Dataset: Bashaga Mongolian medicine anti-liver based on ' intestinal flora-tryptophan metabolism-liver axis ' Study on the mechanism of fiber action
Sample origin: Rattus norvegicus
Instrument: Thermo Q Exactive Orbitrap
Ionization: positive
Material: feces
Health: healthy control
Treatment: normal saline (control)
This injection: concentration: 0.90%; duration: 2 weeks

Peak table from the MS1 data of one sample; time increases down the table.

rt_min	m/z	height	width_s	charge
2.14	236.150	5.9e5	8	-
2.14	231.134	5.9e5	10	-
2.14	345.002	5.9e5	10	-
2.14	170.081	5.8e5	12	-
2.14	250.129	5.8e5	10	-
2.14	196.061	5.8e5	12	-
2.14	146.093	5.7e5	8	-
2.14	155.045	5.4e5	8	-
2.14	123.056	5.4e5	10	-
2.14	363.140	5.4e5	11	-
2.14	169.990	5.3e5	11	-
2.14	216.207	5.2e5	6	-
2.14	153.060	5.1e5	6	-
2.14	244.093	5.1e5	8	-
2.14	158.118	4.7e5	6	-
2.14	210.076	4.6e5	8	-
2.14	199.119	4.5e5	8	-
2.14	182.081	4.4e5	10	-
2.14	176.092	4.4e5	11	-
2.14	296.099	4.4e5	10	-
2.14	180.077	4.3e5	8	-
2.14	317.007	4.3e5	8	-
2.14	347.017	4.1e5	8	-
2.14	246.145	4.0e5	10	-
2.14	305.135	4.0e5	10	-
2.14	224.115	4.0e5	10	-
2.14	195.077	4.0e5	13	-
2.14	289.140	3.9e5	14	-
2.14	260.161	3.9e5	8	-
2.14	276.156	3.8e5	10	-
2.14	213.124	3.8e5	10	-
2.14	301.151	3.8e5	8	-
2.14	179.045	3.6e5	6	-
2.14	202.108	3.5e5	13	-
2.14	128.082	3.5e5	8	-
2.14	255.134	3.5e5	15	-
2.14	247.093	3.5e5	10	-
2.14	213.087	3.4e5	10	-
2.14	150.078	3.4e5	10	-
2.14	337.159	3.3e5	21	-
2.14	245.150	3.2e5	10	-
2.14	214.975	3.1e5	6	-
2.14	275.124	3.1e5	13	-
2.14	371.182	3.1e5	10	-
2.14	248.113	3.1e5	11	-
2.14	142.087	3.0e5	17	-
2.14	126.092	3.0e5	11	-
2.14	215.103	3.0e5	10	-
2.14	241.975	3.0e5	11	-
2.14	196.075	3.0e5	6	-
2.14	153.102	3.0e5	6	-
2.14	183.113	2.9e5	12	-
2.14	320.145	2.9e5	11	-
2.14	246.061	2.9e5	9	-
2.14	192.123	2.8e5	8	-
2.14	229.119	2.7e5	12	-
2.14	264.108	2.5e5	13	-
2.14	230.103	2.5e5	14	-
2.14	185.092	2.5e5	11	-
2.14	190.017	2.5e5	9	-
2.14	247.129	2.5e5	8	-
2.14	156.077	2.4e5	16	-
2.14	229.082	2.4e5	6	-
2.14	215.140	2.3e5	8	-
2.14	198.076	2.3e5	14	-
2.14	310.150	2.3e5	12	-
2.14	302.135	2.3e5	13	-
2.14	211.108	2.3e5	10	-
2.14	190.119	2.2e5	23	-
2.14	200.092	2.2e5	21	-
2.14	244.118	2.1e5	19	-
2.14	308.145	2.1e5	13	-
2.14	442.192	2.1e5	10	-
2.14	209.129	2.1e5	10	-
2.14	260.149	2.0e5	6	-
2.14	153.055	1.9e5	38	-
2.14	164.071	1.9e5	16	-
2.14	217.155	1.9e5	10	-
2.14	147.113	1.7e5	19	-
2.14	216.087	1.7e5	21	-
2.14	260.113	1.6e5	8	-
2.14	335.145	1.6e5	13	-
2.14	276.108	1.6e5	10	-
2.14	153.066	1.6e5	17	-
2.14	110.061	1.5e5	13	-
2.14	160.061	1.4e5	11	-
2.14	162.055	1.3e5	23	-
2.14	317.146	1.3e5	11	-
2.17	184.965	2.0e6	10	-
2.17	202.975	1.3e6	10	-
2.17	195.113	1.2e6	10	-
2.17	156.102	1.1e6	12	-
2.17	278.981	1.0e6	6	-
2.17	336.166	7.5e5	10	-
2.17	288.144	6.8e5	15	-
2.17	220.118	6.4e5	15	-
2.17	204.980	6.3e5	10	-
2.17	229.962	5.5e5	10	-
2.17	212.103	4.6e5	17	-
2.17	328.140	3.1e5	10	-
